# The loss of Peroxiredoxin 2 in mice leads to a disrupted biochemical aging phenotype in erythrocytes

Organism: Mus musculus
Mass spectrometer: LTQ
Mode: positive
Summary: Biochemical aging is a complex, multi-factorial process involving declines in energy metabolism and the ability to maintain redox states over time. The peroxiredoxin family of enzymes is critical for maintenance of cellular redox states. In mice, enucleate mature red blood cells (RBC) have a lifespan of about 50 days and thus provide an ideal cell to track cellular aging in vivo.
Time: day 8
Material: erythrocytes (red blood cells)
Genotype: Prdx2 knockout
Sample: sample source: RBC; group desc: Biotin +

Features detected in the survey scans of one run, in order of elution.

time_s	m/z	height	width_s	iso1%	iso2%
130	259.9	1.1e4	19	-	-
131	129.1	5.7e4	3	-	-
131	300.1	1.3e4	3	-	-
131	258.0	7.6e3	3	-	-
133	389.9	9.7e3	5	-	-
133	269.1	9.1e3	6	-	-
133	318.1	8.5e3	3	-	-
133	603.9	2.6e4	2	-	-
133	312.0	1.7e4	2	-	-
133	309.0	1.4e4	2	-	-
133	517.6	1.4e4	2	-	-
133	340.7	1.3e4	2	-	-
133	266.1	1.1e4	3	-	-
133	354.9	9.5e3	2	-	-
133	320.1	7.8e3	2	-	-
133	452.9	7.0e3	3	-	-
133	417.3	3.1e4	3	-	-
133	232.1	2.9e4	3	-	-
133	314.1	1.0e4	3	-	-
133	343.9	8.7e3	2	-	-
134	322.2	6.8e3	5	-	-
134	294.1	9.1e3	4	-	-
135	298.1	6.2e4	2	27	-
135	205.1	4.0e4	3	-	-
135	329.8	1.5e4	5	-	-
135	256.1	6.1e4	3	18	-
136	316.2	5.2e4	2	24	-
136	445.1	2.3e4	3	25	-
136	261.1	1.2e4	6	-	-
136	275.1	4.0e4	2	14	-
136	121.1	3.3e4	21	-	-
136	284.1	1.8e4	2	-	-
136	253.1	1.1e4	4	-	-
136	289.1	9.4e3	2	-	-
137	164.0	3.4e4	24	-	-
137	239.1	1.5e4	22	-	-
137	411.6	9.7e3	5	26	-
137	247.1	7.0e3	14	-	-
138	394.4	2.9e4	10	-	-
138	244.1	1.8e4	2	-	-
